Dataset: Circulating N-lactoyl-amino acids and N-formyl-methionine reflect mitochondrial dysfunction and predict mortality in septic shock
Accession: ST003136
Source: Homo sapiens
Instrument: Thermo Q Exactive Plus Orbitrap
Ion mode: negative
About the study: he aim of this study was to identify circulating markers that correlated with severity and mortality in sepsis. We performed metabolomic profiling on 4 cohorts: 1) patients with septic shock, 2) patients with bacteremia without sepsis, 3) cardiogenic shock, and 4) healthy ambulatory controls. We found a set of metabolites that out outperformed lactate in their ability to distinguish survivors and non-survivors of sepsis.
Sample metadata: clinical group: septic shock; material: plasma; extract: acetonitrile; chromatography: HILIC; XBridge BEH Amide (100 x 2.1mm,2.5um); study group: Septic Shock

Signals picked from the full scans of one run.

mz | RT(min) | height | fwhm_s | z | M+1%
269.212 | 1.45 | 8.6e5 | 7 | 1 | 18
309.114 | 1.45 | 7.8e5 | 6 | - | -
277.145 | 1.45 | 7.2e5 | 3 | - | -
556.445 | 1.45 | 6.9e5 | 5 | - | -
211.171 | 1.45 | 6.7e5 | 3 | - | -
303.145 | 1.45 | 6.7e5 | 5 | - | -
591.464 | 1.45 | 6.4e5 | 8 | 1 | 39
589.448 | 1.45 | 5.5e5 | 7 | 1 | 43
553.427 | 1.45 | 5.0e5 | 6 | 1 | 40
206.090 | 1.45 | 3.7e5 | 3 | - | -
225.070 | 1.45 | 3.6e5 | 5 | - | -
325.109 | 1.45 | 3.4e5 | 5 | - | -
366.073 | 1.45 | 2.9e5 | 5 | - | -
201.178 | 1.45 | 2.6e5 | 5 | - | -
242.013 | 1.45 | 2.6e5 | 7 | - | -
225.060 | 1.45 | 2.2e5 | 3 | - | -
147.082 | 1.45 | 2.1e5 | 6 | - | -
321.244 | 1.45 | 2.1e5 | 5 | - | -
319.228 | 1.45 | 1.8e5 | 5 | - | -
385.169 | 1.45 | 1.6e5 | 8 | - | -
307.098 | 1.45 | 1.6e5 | 7 | - | -
587.432 | 1.45 | 1.3e5 | 7 | - | -
337.237 | 1.45 | 1.3e5 | 6 | - | -
422.092 | 1.45 | 1.0e5 | 5 | - | -
136.040 | 1.45 | 8.7e4 | 8 | - | -
329.176 | 1.47 | 8.6e5 | 7 | 1 | 20
219.066 | 1.47 | 7.8e5 | 6 | - | -
185.155 | 1.47 | 7.1e5 | 5 | - | -
312.823 | 1.47 | 6.9e5 | 104 | - | -
267.197 | 1.47 | 6.4e5 | 6 | - | -
419.208 | 1.47 | 5.7e5 | 5 | 1 | 34
250.014 | 1.47 | 5.3e5 | 6 | - | -
249.094 | 1.47 | 5.2e5 | 9 | - | -
311.096 | 1.47 | 4.2e5 | 5 | - | -
290.078 | 1.47 | 4.2e5 | 5 | - | -
222.090 | 1.47 | 4.1e5 | 6 | - | -
212.075 | 1.47 | 3.8e5 | 75 | - | -
245.020 | 1.47 | 3.7e5 | 5 | - | -
219.139 | 1.47 | 3.1e5 | 7 | - | -
278.086 | 1.47 | 3.0e5 | 10 | - | -
118.981 | 1.47 | 2.8e5 | 6 | - | -
369.115 | 1.47 | 2.7e5 | 7 | - | -
142.051 | 1.47 | 2.6e5 | 6 | - | -
291.197 | 1.47 | 2.5e5 | 6 | - | -
577.485 | 1.47 | 2.4e5 | 8 | 1 | 44
890.592 | 1.47 | 2.3e5 | 6 | 1 | 45
359.187 | 1.47 | 2.2e5 | 5 | - | -
852.614 | 1.47 | 1.8e5 | 6 | 1 | 65
338.270 | 1.47 | 1.7e5 | 5 | - | -
248.098 | 1.47 | 1.4e5 | 7 | - | -
301.181 | 1.47 | 1.3e5 | 6 | - | -
161.097 | 1.49 | 9.0e5 | 9 | 1 | 13
149.097 | 1.49 | 5.9e5 | 10 | - | -
892.608 | 1.49 | 5.0e5 | 7 | 1 | 60
243.197 | 1.49 | 3.3e5 | 10 | - | -
571.437 | 1.49 | 2.4e5 | 8 | 1 | 31
847.561 | 1.49 | 2.3e5 | 5 | 1 | 67
379.197 | 1.49 | 2.0e5 | 5 | - | -
415.174 | 1.49 | 2.0e5 | 5 | - | -
149.134 | 1.49 | 1.9e5 | 6 | - | -
265.181 | 1.49 | 1.7e5 | 7 | - | -
849.576 | 1.49 | 1.6e5 | 6 | - | -
234.096 | 1.49 | 1.5e5 | 5 | - | -
851.595 | 1.49 | 1.5e5 | 7 | - | -
404.208 | 1.51 | 8.3e5 | 6 | 1 | 22
121.066 | 1.51 | 6.5e5 | 7 | - | -
236.106 | 1.51 | 5.8e5 | 6 | - | -
575.469 | 1.51 | 4.5e5 | 8 | 1 | 47
838.561 | 1.51 | 4.2e5 | 6 | 1 | 41
163.077 | 1.51 | 4.0e5 | 13 | - | -
823.561 | 1.51 | 3.8e5 | 7 | - | -
177.092 | 1.51 | 2.9e5 | 15 | - | -
361.202 | 1.51 | 2.5e5 | 5 | - | -
407.208 | 1.51 | 2.4e5 | 6 | - | -
309.171 | 1.51 | 2.2e5 | 8 | - | -
162.020 | 1.51 | 2.0e5 | 6 | - | -
93.401 | 1.51 | 1.7e5 | 6 | - | -
196.025 | 1.51 | 1.6e5 | 6 | - | -
90.733 | 1.51 | 1.4e5 | 5 | - | -
569.421 | 1.51 | 1.2e5 | 7 | - | -
312.255 | 1.51 | 1.1e5 | 5 | - | -
826.595 | 1.51 | 9.2e4 | 6 | - | -
157.087 | 1.53 | 8.3e5 | 7 | - | -
790.537 | 1.53 | 6.7e5 | 5 | 1 | 60
137.024 | 1.53 | 6.5e5 | 9 | - | -
593.479 | 1.53 | 5.8e5 | 9 | 1 | 39
776.560 | 1.53 | 5.6e5 | 6 | 1 | 48
573.453 | 1.53 | 5.3e5 | 8 | 1 | 47
814.561 | 1.53 | 4.8e5 | 8 | 1 | 50
445.333 | 1.53 | 4.5e5 | 6 | 1 | 30
87.045 | 1.53 | 4.4e5 | 27 | - | -
772.529 | 1.53 | 4.3e5 | 6 | 1 | 49
722.514 | 1.53 | 4.1e5 | 6 | - | -
191.108 | 1.53 | 4.0e5 | 10 | - | -
788.522 | 1.53 | 2.6e5 | 5 | - | -
595.495 | 1.53 | 2.6e5 | 9 | 1 | 40
607.459 | 1.53 | 1.9e5 | 7 | - | -
220.147 | 1.53 | 1.8e5 | 5 | - | -
825.576 | 1.53 | 1.6e5 | 7 | - | -
473.364 | 1.53 | 1.4e5 | 8 | - | -
173.072 | 1.53 | 1.1e5 | 9 | - | -
122.025 | 1.53 | 9.5e4 | 99 | - | -
136.017 | 1.53 | 7.9e4 | 9 | - | -
287.223 | 1.53 | 7.9e4 | 12 | - | -
349.123 | 1.55 | 6.0e5 | 6 | - | -
750.545 | 1.55 | 5.7e5 | 5 | - | -
726.545 | 1.55 | 5.2e5 | 5 | - | -
284.223 | 1.55 | 3.9e5 | 5 | - | -
283.109 | 1.55 | 3.8e5 | 6 | - | -
140.047 | 1.55 | 3.6e5 | 8 | - | -
609.474 | 1.55 | 3.3e5 | 6 | - | -
162.056 | 1.55 | 3.1e5 | 6 | - | -
225.077 | 1.55 | 3.0e5 | 10 | - | -
310.006 | 1.55 | 2.8e5 | 7 | - | -
90.734 | 1.55 | 2.7e5 | 6 | - | -
324.128 | 1.55 | 2.6e5 | 5 | - | -
611.490 | 1.55 | 2.6e5 | 5 | - | -
507.369 | 1.55 | 2.4e5 | 5 | - | -
509.385 | 1.55 | 2.1e5 | 5 | - | -
260.093 | 1.55 | 2.0e5 | 6 | - | -
226.036 | 1.55 | 1.8e5 | 5 | - | -
147.118 | 1.55 | 1.5e5 | 8 | - | -
171.012 | 1.55 | 1.5e5 | 5 | - | -
335.223 | 1.55 | 1.5e5 | 6 | - | -
613.505 | 1.55 | 1.4e5 | 5 | - | -
257.092 | 1.55 | 1.4e5 | 12 | - | -
333.207 | 1.55 | 1.3e5 | 6 | - | -
90.845 | 1.55 | 1.3e5 | 5 | - | -
830.592 | 1.55 | 1.1e5 | 7 | - | -
517.390 | 1.55 | 9.8e4 | 7 | - | -
181.124 | 1.55 | 8.9e4 | 6 | - | -
799.561 | 1.57 | 8.1e5 | 7 | 1 | 53
742.540 | 1.57 | 7.9e5 | 6 | 1 | 40
714.509 | 1.57 | 7.0e5 | 5 | - | -
362.116 | 1.57 | 5.5e5 | 7 | - | -
801.576 | 1.57 | 5.4e5 | 8 | 1 | 40
429.301 | 1.57 | 5.1e5 | 7 | 1 | 30
79.957 | 1.57 | 4.1e5 | 3 | - | -
716.523 | 1.57 | 4.1e5 | 5 | - | -
191.522 | 1.57 | 2.9e5 | 7 | - | -
227.998 | 1.57 | 2.6e5 | 10 | - | -
408.240 | 1.57 | 2.5e5 | 6 | - | -
827.594 | 1.57 | 1.7e5 | 8 | - | -
276.018 | 1.57 | 1.7e5 | 6 | - | -
246.577 | 1.57 | 1.6e5 | 6 | - | -
195.033 | 1.57 | 1.5e5 | 7 | - | -
90.958 | 1.57 | 1.5e5 | 7 | - | -
418.188 | 1.57 | 1.4e5 | 6 | - | -
280.612 | 1.57 | 1.4e5 | 8 | - | -
262.047 | 1.57 | 1.1e5 | 5 | - | -
445.191 | 1.59 | 9.0e5 | 7 | 1 | 23
319.105 | 1.59 | 7.3e5 | 7 | 1 | 17
519.206 | 1.59 | 6.0e5 | 6 | 1 | 42
155.108 | 1.59 | 3.1e5 | 7 | - | -
156.067 | 1.59 | 2.3e5 | 6 | - | -
790.564 | 1.59 | 2.2e5 | 5 | - | -
320.087 | 1.59 | 1.3e5 | 9 | - | -
804.577 | 1.59 | 1.0e5 | 8 | - | -
101.025 | 1.61 | 8.2e5 | 8 | - | -
315.254 | 1.61 | 7.9e5 | 6 | 1 | 17
224.026 | 1.61 | 7.7e5 | 3 | - | -
201.150 | 1.61 | 6.8e5 | 8 | - | -
163.040 | 1.61 | 6.7e5 | 5 | - | -
486.278 | 1.61 | 6.4e5 | 5 | 1 | 30
253.145 | 1.61 | 6.3e5 | 5 | - | -
98.025 | 1.61 | 5.3e5 | 20 | - | -
265.089 | 1.61 | 4.9e5 | 12 | 1 | 11
195.066 | 1.61 | 4.8e5 | 6 | - | -
509.289 | 1.61 | 4.0e5 | 3 | - | -
223.061 | 1.61 | 3.7e5 | 6 | - | -
96.021 | 1.61 | 3.5e5 | 5 | - | -
93.035 | 1.61 | 3.5e5 | 7 | - | -
82.954 | 1.61 | 3.3e5 | 6 | - | -
121.102 | 1.61 | 3.2e5 | 5 | - | -
280.623 | 1.61 | 3.0e5 | 5 | - | -
443.175 | 1.61 | 2.8e5 | 6 | - | -
523.237 | 1.61 | 2.7e5 | 5 | - | -
308.097 | 1.61 | 2.6e5 | 5 | - | -
110.036 | 1.61 | 2.5e5 | 6 | - | -
507.273 | 1.61 | 2.4e5 | 5 | - | -
128.035 | 1.61 | 2.3e5 | 6 | - | -
294.081 | 1.61 | 2.2e5 | 5 | - | -
194.046 | 1.61 | 2.0e5 | 5 | - | -
199.134 | 1.61 | 1.9e5 | 5 | - | -
82.017 | 1.61 | 1.8e5 | 5 | - | -
221.119 | 1.61 | 1.7e5 | 3 | - | -
293.140 | 1.61 | 1.7e5 | 7 | - | -
84.009 | 1.61 | 1.6e5 | 25 | - | -
199.098 | 1.61 | 1.5e5 | 6 | - | -
264.093 | 1.61 | 1.3e5 | 12 | - | -
251.129 | 1.61 | 1.3e5 | 5 | - | -
431.317 | 1.61 | 1.2e5 | 13 | - | -
159.067 | 1.61 | 1.2e5 | 7 | - | -
309.207 | 1.61 | 1.1e5 | 14 | - | -
179.072 | 1.61 | 1.1e5 | 7 | - | -
537.416 | 1.61 | 1.1e5 | 9 | - | -
375.182 | 1.61 | 1.0e5 | 9 | - | -
479.338 | 1.61 | 8.9e4 | 6 | - | -
325.202 | 1.61 | 8.5e4 | 5 | - | -
792.574 | 1.61 | 7.2e4 | 7 | - | -
139.051 | 1.61 | 7.0e4 | 6 | - | -
137.036 | 1.61 | 6.7e4 | 8 | - | -
197.049 | 1.61 | 6.1e4 | 7 | - | -
151.024 | 1.63 | 7.9e5 | 5 | - | -
250.072 | 1.63 | 6.5e5 | 5 | 1 | 14
761.582 | 1.63 | 5.9e5 | 6 | 1 | 33
209.119 | 1.63 | 5.4e5 | 6 | - | -
759.566 | 1.63 | 4.3e5 | 6 | - | -
153.056 | 1.63 | 4.2e5 | 6 | - | -
885.550 | 1.63 | 3.6e5 | 5 | - | -
173.118 | 1.63 | 3.3e5 | 8 | - | -
437.085 | 1.63 | 3.0e5 | 6 | - | -
689.252 | 1.63 | 2.8e5 | 5 | 1 | 46
202.051 | 1.63 | 2.3e5 | 5 | - | -
354.138 | 1.63 | 2.1e5 | 6 | - | -
453.213 | 1.63 | 1.7e5 | 3 | - | -
113.012 | 1.63 | 1.7e5 | 5 | - | -
425.201 | 1.63 | 1.4e5 | 11 | - | -
787.598 | 1.63 | 1.4e5 | 5 | - | -
221.046 | 1.63 | 1.2e5 | 5 | - | -
234.077 | 1.63 | 1.2e5 | 5 | - | -
162.023 | 1.63 | 1.1e5 | 8 | - | -
744.564 | 1.63 | 9.2e4 | 5 | - | -
255.102 | 1.63 | 8.1e4 | 12 | - | -
123.902 | 1.63 | 6.5e4 | 20 | - | -
237.077 | 1.65 | 8.9e5 | 13 | 1 | 14
249.008 | 1.65 | 6.7e5 | 11 | - | -
181.087 | 1.65 | 3.7e5 | 6 | - | -
521.222 | 1.65 | 2.5e5 | 7 | - | -
85.030 | 1.65 | 2.5e5 | 18 | - | -
138.056 | 1.65 | 1.4e5 | 12 | - | -
180.067 | 1.65 | 1.2e5 | 13 | - | -
71.014 | 1.65 | 1.2e5 | 21 | - | -
208.976 | 1.65 | 1.2e5 | 7 | - | -
439.374 | 1.65 | 8.3e4 | 5 | - | -
263.129 | 1.67 | 5.9e5 | 7 | - | -
211.059 | 1.67 | 2.7e5 | 13 | - | -
498.290 | 1.67 | 2.6e5 | 7 | 1 | 31
493.281 | 1.67 | 2.4e5 | 6 | 1 | 26
406.224 | 1.67 | 1.9e5 | 6 | - | -
433.118 | 1.67 | 1.9e5 | 6 | - | -
222.114 | 1.67 | 1.6e5 | 6 | - | -
358.076 | 1.67 | 1.5e5 | 5 | - | -
258.008 | 1.67 | 1.0e5 | 12 | - | -
363.218 | 1.67 | 9.8e4 | 6 | - | -
628.362 | 1.67 | 8.6e4 | 6 | - | -
194.009 | 1.67 | 8.1e4 | 22 | - | -
437.219 | 1.67 | 7.9e4 | 12 | - | -
491.265 | 1.67 | 7.6e4 | 7 | - | -
464.315 | 1.67 | 5.8e4 | 8 | - | -
428.229 | 1.67 | 5.3e4 | 7 | - | -
291.977 | 1.69 | 5.2e5 | 6 | - | -
247.083 | 1.69 | 4.9e5 | 11 | - | -
626.347 | 1.69 | 4.3e5 | 5 | - | -
249.048 | 1.69 | 4.0e5 | 7 | - | -
565.363 | 1.69 | 2.7e5 | 6 | - | -
263.982 | 1.69 | 2.6e5 | 9 | - | -
426.214 | 1.69 | 2.4e5 | 9 | 1 | 32
163.025 | 1.69 | 1.8e5 | 11 | - | -
160.025 | 1.69 | 1.8e5 | 11 | - | -
326.107 | 1.69 | 9.6e4 | 5 | - | -
178.051 | 1.69 | 8.4e4 | 14 | - | -
105.038 | 1.69 | 4.7e4 | 14 | - | -
124.040 | 1.69 | 4.6e4 | 14 | - | -
152.035 | 1.69 | 4.0e4 | 9 | - | -
563.347 | 1.71 | 5.9e5 | 5 | 1 | 30
215.010 | 1.71 | 4.0e5 | 33 | - | -
449.255 | 1.71 | 3.1e5 | 5 | 1 | 27
92.035 | 1.71 | 3.0e5 | 36 | - | -
129.008 | 1.71 | 2.3e5 | 6 | - | -
583.338 | 1.71 | 1.1e5 | 5 | - | -
585.332 | 1.71 | 1.1e5 | 5 | - | -
568.363 | 1.71 | 1.1e5 | 6 | - | -
506.324 | 1.71 | 1.1e5 | 6 | - | -
650.405 | 1.71 | 9.6e4 | 5 | - | -
504.310 | 1.71 | 9.5e4 | 5 | - | -
393.037 | 1.71 | 7.3e4 | 11 | - | -
241.974 | 1.71 | 6.2e4 | 6 | - | -
128.072 | 1.71 | 5.9e4 | 16 | - | -
127.015 | 1.71 | 4.8e4 | 27 | - | -
285.062 | 1.71 | 3.9e4 | 5 | - | -
561.331 | 1.73 | 4.9e5 | 6 | 1 | 28
557.321 | 1.73 | 3.4e5 | 6 | 1 | 26
129.062 | 1.73 | 3.2e5 | 12 | - | -
556.326 | 1.73 | 2.5e5 | 6 | - | -
328.162 | 1.73 | 2.3e5 | 7 | 2 | 33
540.331 | 1.73 | 1.8e5 | 6 | - | -
624.389 | 1.73 | 1.7e5 | 6 | 1 | 33
526.295 | 1.73 | 1.7e5 | 5 | - | -
424.198 | 1.73 | 1.1e5 | 7 | - | -
576.331 | 1.73 | 1.0e5 | 5 | - | -
248.112 | 1.73 | 6.7e4 | 19 | - | -
117.056 | 1.73 | 4.1e4 | 7 | - | -
146.966 | 1.75 | 5.3e5 | 7 | - | -
552.331 | 1.75 | 2.6e5 | 7 | 1 | 29
255.631 | 1.75 | 2.3e5 | 5 | - | -
394.056 | 1.77 | 8.3e4 | 6 | - | -
138.020 | 1.77 | 7.2e4 | 32 | - | -
129.065 | 1.77 | 7.1e4 | 8 | - | -
821.568 | 1.77 | 6.9e4 | 9 | - | -
135.030 | 1.77 | 5.3e4 | 11 | - | -
113.097 | 1.79 | 5.2e5 | 6 | - | -
452.279 | 1.79 | 4.8e5 | 7 | 1 | 29
819.555 | 1.79 | 5.6e4 | 9 | - | -
454.181 | 1.79 | 5.0e4 | 5 | - | -
214.033 | 1.79 | 4.7e4 | 7 | - | -
114.020 | 1.81 | 7.2e5 | 6 | 1 | 5
129.031 | 1.81 | 6.6e5 | 6 | - | -
129.105 | 1.81 | 2.5e5 | 12 | - | -
458.115 | 1.81 | 1.6e5 | 23 | - | -
438.138 | 1.81 | 1.6e5 | 7 | - | -
281.101 | 1.81 | 7.4e4 | 5 | - | -
200.093 | 1.81 | 6.6e4 | 11 | - | -
139.076 | 1.81 | 5.5e4 | 16 | - | -
211.044 | 1.81 | 5.1e4 | 5 | - | -
172.958 | 1.81 | 5.0e4 | 22 | - | -
288.114 | 1.81 | 4.0e4 | 9 | - | -
95.025 | 1.82 | 7.5e5 | 6 | - | -
263.023 | 1.82 | 6.6e5 | 13 | 1 | 10
90.019 | 1.82 | 5.0e5 | 11 | - | -
261.967 | 1.82 | 3.0e5 | 18 | - | -
164.035 | 1.82 | 1.5e5 | 19 | - | -
483.223 | 1.82 | 1.2e5 | 7 | - | -
358.077 | 1.82 | 1.0e5 | 9 | - | -
211.098 | 1.82 | 9.2e4 | 25 | - | -
87.020 | 1.82 | 5.0e4 | 25 | - | -
110.025 | 1.82 | 4.8e4 | 29 | - | -
825.064 | 1.82 | 4.2e4 | 6 | - | -
468.187 | 1.84 | 8.8e5 | 9 | 1 | 25
89.025 | 1.84 | 7.6e5 | 33 | - | -
228.034 | 1.84 | 7.2e5 | 11 | 1 | 9
511.165 | 1.84 | 5.1e5 | 13 | 1 | 26
471.198 | 1.84 | 3.6e5 | 8 | 1 | 25
117.019 | 1.84 | 2.9e5 | 11 | - | -
427.270 | 1.84 | 1.7e5 | 11 | 1 | 34
133.051 | 1.84 | 1.2e5 | 9 | - | -
127.076 | 1.84 | 1.2e5 | 19 | - | -
353.232 | 1.84 | 1.1e5 | 11 | - | -
130.066 | 1.84 | 8.8e4 | 15 | - | -
331.062 | 1.84 | 8.1e4 | 9 | - | -
132.082 | 1.84 | 6.3e4 | 11 | - | -
233.067 | 1.84 | 4.1e4 | 16 | - | -
283.976 | 1.84 | 4.0e4 | 5 | - | -
85.005 | 1.86 | 7.9e5 | 28 | - | -
243.056 | 1.86 | 6.2e5 | 12 | 1 | 10
133.992 | 1.86 | 3.1e5 | 12 | - | -
134.007 | 1.86 | 2.7e5 | 12 | - | -
75.009 | 1.86 | 2.4e5 | 27 | - | -
249.113 | 1.86 | 2.2e5 | 13 | - | -
171.103 | 1.86 | 1.9e5 | 28 | - | -
108.020 | 1.86 | 1.6e5 | 12 | - | -
212.037 | 1.86 | 1.5e5 | 12 | - | -
117.030 | 1.86 | 1.2e5 | 12 | - | -
182.010 | 1.86 | 9.2e4 | 19 | - | -
169.018 | 1.86 | 8.2e4 | 8 | - | -
179.038 | 1.86 | 8.1e4 | 95 | - | -
179.057 | 1.86 | 7.8e4 | 13 | - | -
176.072 | 1.86 | 7.5e4 | 22 | - | -
601.247 | 1.86 | 6.5e4 | 14 | - | -
184.044 | 1.86 | 6.1e4 | 8 | - | -
72.993 | 1.86 | 5.3e4 | 19 | - | -
96.960 | 1.86 | 5.1e4 | 15 | - | -
165.019 | 1.86 | 4.6e4 | 9 | - | -
233.155 | 1.86 | 4.4e4 | 14 | - | -
292.981 | 1.86 | 4.3e4 | 12 | - | -
257.070 | 1.86 | 4.3e4 | 7 | - | -
113.097 | 1.88 | 7.8e5 | 13 | 1 | 10
211.030 | 1.88 | 3.3e5 | 13 | 1 | 10
156.024 | 1.88 | 3.1e5 | 12 | - | -
216.088 | 1.88 | 1.8e5 | 18 | - | -
437.143 | 1.88 | 1.5e5 | 16 | - | -
115.003 | 1.88 | 1.3e5 | 8 | - | -
177.122 | 1.88 | 1.2e5 | 7 | - | -
488.160 | 1.88 | 6.9e4 | 8 | - | -
268.998 | 1.88 | 6.7e4 | 11 | - | -
197.118 | 1.88 | 6.6e4 | 16 | - | -
353.258 | 1.88 | 6.5e4 | 6 | - | -
685.230 | 1.88 | 5.8e4 | 8 | - | -
203.083 | 1.88 | 5.8e4 | 15 | - | -
179.995 | 1.88 | 4.8e4 | 15 | - | -
389.269 | 1.88 | 4.4e4 | 8 | - | -
99.009 | 1.90 | 2.1e5 | 11 | - | -
149.061 | 1.90 | 2.0e5 | 16 | - | -
209.046 | 1.90 | 6.6e4 | 14 | - | -
707.951 | 1.90 | 6.3e4 | 13 | - | -
332.196 | 1.90 | 6.0e4 | 14 | - | -
115.080 | 1.90 | 4.4e4 | 12 | - | -
78.706 | 1.92 | 6.5e5 | 9 | - | -
352.935 | 1.92 | 2.0e5 | 11 | - | -
78.818 | 1.92 | 1.5e5 | 9 | - | -
168.981 | 1.92 | 1.3e5 | 9 | - | -
469.208 | 1.92 | 9.6e4 | 13 | - | -
283.076 | 1.92 | 9.1e4 | 14 | - | -
213.045 | 1.92 | 9.1e4 | 12 | - | -
295.124 | 1.92 | 7.5e4 | 11 | - | -
222.992 | 1.92 | 4.9e4 | 8 | - | -
178.087 | 1.92 | 4.6e4 | 8 | - | -
389.138 | 1.94 | 6.8e5 | 46 | - | -
87.045 | 1.94 | 4.3e5 | 12 | - | -
121.030 | 1.94 | 4.0e5 | 9 | - | -
